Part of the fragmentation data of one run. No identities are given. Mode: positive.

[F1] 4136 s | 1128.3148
221.084/100, 355.070/91, 149.045/81, 281.051/73, 225.043/68, 299.062/68, 341.018/67, 359.029/66, 285.010/46, 356.070/39
239.095/37, 342.018/27, 415.037/25, 360.029/25, 282.052/23, 300.062/20, 266.999/19, 222.085/19, 400.985/18, 344.976/18
147.066/16, 167.055/15, 429.089/15, 286.010/14, 207.033/14, 226.043/14, 416.038/13, 430.090/9, 326.965/9, 401.984/8
418.994/8, 240.095/8, 150.044/7, 324.987/6, 209.011/6, 475.002/6

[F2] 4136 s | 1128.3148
355.070/100, 221.084/91, 281.051/77, 341.018/71, 359.029/70, 299.062/67, 149.045/67, 225.043/62, 285.010/47, 239.095/35
415.037/29, 400.985/22, 429.089/20, 344.977/18, 266.999/17, 167.056/12, 207.032/12, 147.066/11, 326.965/8, 418.994/8
475.003/7, 209.012/6, 324.987/6, 295.103/5, 283.030/4, 460.953/4, 268.978/3, 265.021/3, 227.023/2, 342.996/2
489.057/2, 339.036/2, 534.975/2, 223.064/1, 399.002/1

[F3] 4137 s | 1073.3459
225.043/100, 149.045/92, 221.085/86, 223.081/46, 226.043/44, 227.039/44, 222.085/41, 239.095/36, 151.042/32, 299.062/29
281.051/28, 282.052/25, 283.048/25, 300.062/20, 301.060/19, 241.091/19, 207.032/18, 150.044/17, 147.066/14, 240.096/14
209.028/12, 228.041/12, 167.055/12, 224.083/12, 209.013/10, 284.049/10, 287.005/10, 208.032/9, 302.059/8, 366.368/6
357.062/5, 286.011/5, 285.008/5, 152.037/4, 211.012/4, 445.318/4

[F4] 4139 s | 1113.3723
1095.263/100, 1096.146/76, 860.807/33, 1078.536/27, 1000.233/26, 1069.245/26, 1050.199/23, 700.698/20, 1040.128/19, 608.446/19
1027.818/18, 804.712/18, 861.852/17, 396.340/17, 274.332/16, 838.139/15, 893.029/15, 486.354/15, 879.780/15, 1074.989/15
1105.080/14, 650.678/14, 543.762/14, 859.685/13, 1013.803/12, 501.307/12, 1025.037/12, 444.343/12, 837.269/11, 726.672/11
816.685/11, 995.568/11, 605.872/11, 1077.144/11, 302.236/11, 946.870/11

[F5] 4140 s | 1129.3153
149.045/100, 221.084/97, 225.043/77, 281.051/77, 355.070/73, 299.061/64, 341.017/63, 356.070/53, 359.029/51, 285.010/51
239.095/38, 357.068/38, 342.018/35, 360.029/35, 222.085/31, 282.052/28, 300.062/28, 226.043/27, 361.027/25, 283.048/25
343.016/21, 286.010/21, 301.059/20, 416.036/19, 223.081/19, 415.037/18, 147.066/17, 167.055/17, 267.000/16, 287.007/16
227.039/15, 150.044/14, 344.978/13, 207.032/12, 151.041/12, 400.984/12

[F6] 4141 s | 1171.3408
1153.075/100, 919.776/73, 596.704/68, 1154.275/50, 837.881/49, 1043.230/39, 568.598/36, 1108.312/31, 594.444/29, 548.613/28
777.759/28, 888.818/28, 569.773/26, 968.944/26, 341.119/26, 886.674/25, 937.091/23, 1114.939/23, 518.457/23, 519.593/22
833.152/22, 837.027/22, 647.469/21, 532.532/20, 1126.291/20, 1127.211/20, 972.882/20, 603.497/20, 937.731/19, 574.751/19
561.564/19, 939.242/17, 598.596/17, 611.004/17, 1095.324/17, 822.851/16

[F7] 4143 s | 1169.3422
1151.404/100, 1109.243/82, 1152.388/40, 546.433/39, 1126.173/29, 1111.353/23, 543.634/21, 1095.362/20, 837.992/20, 1039.085/19
542.509/19, 661.812/19, 1134.292/19, 558.543/18, 533.618/18, 727.813/18, 1080.129/18, 913.862/17, 566.733/16, 596.685/15
833.081/14, 1055.256/14, 1084.543/14, 826.938/14, 1135.959/14, 1135.324/13, 815.582/12, 885.213/12, 602.504/12, 1111.964/12
568.363/11, 1160.171/11, 1116.131/11, 1051.984/10, 381.181/10, 608.517/10

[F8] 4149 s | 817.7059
184.012/100, 799.853/26, 184.988/26, 186.022/9, 799.169/3, 757.884/1

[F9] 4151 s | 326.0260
266.054/100, 308.213/45, 267.029/33, 309.310/20, 290.169/14, 307.312/11, 132.163/8, 208.174/6, 241.282/6, 265.183/6
182.187/4, 270.170/4, 154.030/4, 183.184/4, 210.245/4, 109.104/4, 238.097/3, 291.241/3, 255.157/3, 281.219/3
207.079/3, 283.219/2, 253.168/2, 181.072/2, 250.184/2, 173.966/2, 273.213/2, 263.071/2, 200.212/1, 98.088/1
155.097/1, 272.134/1, 204.015/1, 251.150/1, 163.077/1, 143.138/1

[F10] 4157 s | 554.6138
536.078/100, 297.782/33, 296.777/29, 301.804/3, 300.746/2

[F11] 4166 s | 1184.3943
574.607/100, 1166.618/65, 1124.285/45, 1167.297/39, 992.745/34, 586.081/31, 552.661/30, 557.487/25, 676.747/25, 1120.097/24
598.532/24, 1006.068/20, 810.607/19, 610.591/18, 525.434/18, 781.544/18, 1119.478/18, 779.666/18, 818.671/17, 409.694/16
547.789/16, 616.463/16, 413.173/15, 575.366/15, 732.959/14, 940.556/14, 938.257/14, 579.296/14, 900.587/12, 498.506/12
1147.112/12, 740.765/11, 1084.133/11, 1080.311/11, 415.391/10, 867.947/7

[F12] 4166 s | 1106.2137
553.612/100, 552.609/62, 554.615/44, 296.332/27, 297.335/17, 535.602/7, 555.617/5, 534.599/5, 300.327/3, 298.339/3
536.606/3, 301.330/2, 282.316/1

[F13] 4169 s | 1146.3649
369.288/100, 371.221/82, 370.231/60, 295.269/51, 297.208/48, 296.138/47, 281.176/39, 282.151/31, 283.096/30, 301.211/29
299.175/29, 372.106/25, 594.713/19, 552.817/18, 1128.484/17, 298.296/16, 373.187/16, 1129.475/14, 267.009/13, 284.114/9
608.880/9, 547.618/9, 518.492/7, 357.314/7, 1100.255/7, 877.831/6, 443.236/6, 352.786/5, 1082.333/5, 1056.425/5
249.031/5, 1091.073/5, 265.062/5, 622.947/4, 593.743/4, 519.491/4

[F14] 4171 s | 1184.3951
634.788/100, 552.682/27, 1126.285/13, 574.619/10, 837.844/9, 606.883/7, 1156.560/7, 1095.291/6, 1032.125/5, 862.243/5
1167.932/5, 583.654/4, 582.592/4, 1169.258/4, 687.183/4, 1143.233/4, 1134.472/4, 1080.624/4, 581.433/3, 426.368/3
1025.282/3, 911.634/3, 941.859/3, 575.492/3, 476.428/3, 959.093/3, 1062.076/3, 506.816/3, 637.545/3, 331.092/3
780.903/3, 902.037/3, 636.862/3, 553.972/3, 986.161/3, 1102.091/2

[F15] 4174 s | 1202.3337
429.207/100, 355.154/68, 503.135/56, 430.209/48, 281.031/44, 341.047/35, 356.146/28, 504.286/27, 1186.294/23, 651.903/12
282.020/11, 298.910/11, 650.809/10, 325.070/10, 1184.911/9, 342.002/8, 345.068/8, 415.119/8, 359.197/8, 267.074/6
416.147/5, 428.262/4, 299.966/4, 265.085/4, 327.024/3, 360.088/3, 578.279/3, 947.506/3, 249.098/3, 283.061/3
295.216/3, 598.715/3, 296.218/3, 1170.422/2, 1143.938/2, 285.094/2

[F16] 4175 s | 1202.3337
429.124/100, 355.110/70, 503.179/49, 281.029/45, 341.055/34, 650.910/21, 325.064/15, 1185.414/12, 298.975/11, 359.033/11
415.075/10, 327.010/8, 267.004/8, 264.963/7, 369.241/5, 345.059/5, 285.083/5, 295.195/4, 268.996/4, 1169.361/4
577.139/4, 1184.091/4, 502.165/3, 343.103/2, 552.738/2, 283.026/2, 249.035/2, 725.325/2, 428.149/2, 250.937/1
1139.158/1, 1166.343/1, 429.800/1, 947.342/1, 373.270/1, 1168.500/1

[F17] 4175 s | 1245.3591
616.718/100, 618.643/95, 617.696/74, 1227.257/56, 693.865/54, 692.927/48, 642.757/30, 1236.580/27, 778.603/26, 1184.298/23
1040.639/23, 553.752/23, 583.684/23, 1201.953/22, 988.865/19, 895.599/19, 403.322/18, 1208.872/17, 667.672/16, 594.583/15
518.800/15, 838.104/15, 655.701/14, 1147.679/14, 906.876/13, 1002.888/13, 1106.300/13, 640.909/12, 663.771/11, 978.978/11
657.739/11, 587.948/10, 799.947/10, 1086.154/10, 915.324/10, 635.803/10

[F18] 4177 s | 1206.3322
431.093/100, 429.187/99, 355.139/86, 505.166/78, 357.094/76, 430.133/73, 281.070/61, 356.184/60, 343.137/54, 1189.462/45
503.176/43, 341.060/42, 432.096/42, 342.052/38, 283.145/34, 1188.383/34, 327.138/32, 504.235/27, 282.149/27, 506.406/23
358.182/20, 433.232/18, 417.142/17, 359.132/16, 597.744/16, 360.309/15, 266.965/13, 325.150/12, 284.111/12, 507.249/11
326.188/11, 269.067/10, 1146.067/10, 361.085/10, 301.124/10, 658.594/10

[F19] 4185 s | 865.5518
491.553/100, 473.576/67, 805.763/49, 806.747/29, 340.106/16, 807.769/15, 848.024/11, 848.760/8, 552.714/6, 847.098/5
681.776/5, 804.828/3, 490.347/3, 184.084/2, 584.579/2, 682.774/2, 209.242/2, 391.426/1, 305.307/1, 837.985/1
596.611/1, 291.346/1, 856.244/1, 277.287/1, 275.894/1, 403.476/1, 472.336/1, 821.815/1

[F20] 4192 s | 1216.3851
221.084/100, 225.043/91, 149.045/62, 281.051/50, 299.062/39, 239.095/36, 207.032/19, 222.085/19, 226.043/17, 282.052/13
355.070/12, 300.062/11, 147.066/10, 295.103/10, 209.012/9, 285.010/9, 167.056/8, 240.096/7, 356.071/4, 227.022/3
266.998/3, 341.018/3, 208.033/3, 150.043/3, 369.120/2, 265.018/2, 744.836/2, 157.008/2, 342.015/2, 131.081/2
273.828/1, 852.271/1, 1144.346/1, 121.048/1, 616.136/1

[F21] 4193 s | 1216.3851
225.043/100, 221.084/85, 149.045/62, 281.051/48, 299.062/47, 239.095/34, 207.033/18, 209.011/14, 285.010/12, 147.065/12
167.055/11, 355.071/7, 266.999/5, 295.102/5, 283.030/4, 227.023/4, 664.736/4, 359.030/4, 341.016/3, 265.018/2
680.929/2, 739.699/2, 1028.899/2, 1192.878/2, 320.943/2, 398.725/2, 729.794/2, 506.219/2, 1068.267/2, 500.823/2
508.047/1, 248.044/1, 151.050/1, 121.080/1

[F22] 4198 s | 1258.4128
1241.447/100, 655.737/66, 707.247/33, 1242.352/30, 1211.284/29, 683.937/27, 683.128/27, 513.848/23, 1199.363/21, 779.096/19
641.993/18, 869.079/18, 1223.248/17, 946.725/16, 528.654/16, 911.002/16, 1153.697/15, 1148.012/15, 493.734/15, 1196.301/14
559.950/14, 1198.602/13, 632.825/13, 633.649/13, 1135.252/13, 636.512/13, 630.696/12, 1005.755/12, 877.816/12, 952.721/12
656.754/11, 708.100/11, 709.508/11, 1102.119/11, 542.757/11, 650.748/10

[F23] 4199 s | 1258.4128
1240.334/100, 655.588/85, 654.475/73, 653.361/73, 1241.306/65, 706.480/55, 976.412/54, 624.910/48, 658.751/41, 637.595/39
1172.150/36, 552.875/34, 752.107/34, 707.101/34, 1198.366/33, 641.543/32, 987.973/32, 647.508/31, 632.476/31, 1131.324/31
1195.279/28, 644.541/27, 622.544/25, 1082.510/24, 977.286/23, 648.688/23, 679.008/22, 1178.141/22, 676.673/21, 517.554/21
578.638/20, 650.592/20, 1204.362/19, 480.296/18, 656.581/18, 1214.463/17

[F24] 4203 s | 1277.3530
355.117/100, 429.152/80, 431.114/45, 281.110/39, 430.169/38, 503.161/38, 356.141/35, 341.154/34, 357.128/32, 505.237/20
504.201/19, 342.091/17, 325.047/16, 343.139/14, 283.085/11, 1261.415/11, 359.082/10, 1260.644/10, 299.118/9, 282.069/8
415.133/8, 1243.436/7, 577.266/6, 327.033/6, 1245.289/5, 268.091/5, 267.057/5, 416.175/4, 1244.637/4, 371.161/4
369.209/3, 328.045/3, 552.652/3, 299.988/3, 639.406/3, 285.151/3

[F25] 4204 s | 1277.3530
355.050/100, 429.084/88, 503.124/42, 430.084/42, 356.090/41, 280.977/41, 504.222/35, 341.010/33, 1260.247/16, 415.119/15
325.022/14, 342.059/12, 282.027/10, 298.988/9, 1244.091/9, 358.925/8, 266.958/8, 578.246/7, 1259.281/7, 327.040/5
1242.062/5, 360.020/4, 416.132/4, 285.080/4, 369.196/4, 370.185/4, 267.975/3, 1224.254/3, 1022.348/3, 326.004/3
577.343/3, 576.601/3, 265.012/3, 300.103/2, 1215.271/2, 1242.847/2

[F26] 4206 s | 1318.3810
1301.300/100, 1318.389/54, 1259.209/44, 694.715/40, 1262.317/36, 1234.623/30, 1302.069/29, 682.945/27, 742.795/23, 997.249/23
1021.786/22, 706.950/21, 1233.218/20, 1277.514/19, 945.002/18, 736.862/18, 767.465/18, 1235.648/17, 418.462/17, 607.627/16
599.773/16, 698.931/16, 641.334/15, 553.670/15, 910.093/15, 654.737/14, 1257.481/14, 688.408/13, 1063.189/13, 693.655/13
714.003/13, 697.978/13, 708.899/12, 680.581/12, 668.758/12, 898.063/12

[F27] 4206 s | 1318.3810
1300.246/100, 1282.139/61, 683.701/56, 1301.180/35, 1258.421/35, 691.846/32, 707.703/31, 1306.656/26, 1161.106/24, 706.653/24
1101.131/23, 1230.244/23, 692.608/23, 978.351/22, 682.011/21, 1195.031/21, 1238.363/21, 806.102/20, 603.958/19, 1165.072/19
666.662/19, 1004.134/18, 679.613/17, 708.762/17, 1193.406/16, 545.879/16, 715.678/15, 559.531/14, 1035.520/14, 1188.009/14
713.703/14, 1253.603/13, 733.832/13, 1274.551/13, 540.675/13, 629.490/12

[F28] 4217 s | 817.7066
184.001/100, 799.857/25, 184.970/22, 185.987/9, 799.108/3, 758.759/1

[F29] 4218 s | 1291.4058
225.043/100, 221.084/81, 149.045/64, 281.051/40, 299.062/39, 239.095/32, 207.032/20, 226.044/17, 222.085/15, 209.012/14
285.009/13, 147.065/12, 167.056/11, 282.052/10, 223.081/10, 300.062/8, 227.037/8, 283.050/7, 150.043/6, 283.030/5
266.998/5, 240.097/5, 341.020/4, 359.028/4, 151.042/4, 301.058/4, 265.020/3, 208.032/3, 295.101/3, 355.070/3
689.392/2, 656.783/2, 1275.057/2, 864.054/2, 248.976/2, 324.925/2

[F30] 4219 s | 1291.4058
225.043/100, 221.084/91, 149.045/55, 281.051/42, 299.062/38, 239.095/35, 207.033/20, 222.085/16, 226.044/13, 355.071/11
282.052/11, 295.103/10, 147.066/9, 167.055/9, 300.062/9, 209.012/8, 285.011/8, 240.096/7, 359.029/5, 341.018/4
356.070/4, 208.034/3, 227.023/3, 150.044/3, 266.998/3, 369.113/3, 265.021/2, 342.017/2, 286.009/2, 816.189/2
882.420/2, 1146.582/2, 210.010/2, 919.015/1, 313.101/1, 105.081/1

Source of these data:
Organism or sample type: Homo sapiens
Mass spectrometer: LTQ Orbitrap Velos
Preparation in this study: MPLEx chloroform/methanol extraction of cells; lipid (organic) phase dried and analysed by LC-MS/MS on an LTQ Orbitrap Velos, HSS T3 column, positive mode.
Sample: material: primary lung fibroblasts; time: 12 h; method: lipidomics LC-MS/MS, positive mode, HSS T3, LTQ Orbitrap Velos; treatment: mock infection (no virus)
Study: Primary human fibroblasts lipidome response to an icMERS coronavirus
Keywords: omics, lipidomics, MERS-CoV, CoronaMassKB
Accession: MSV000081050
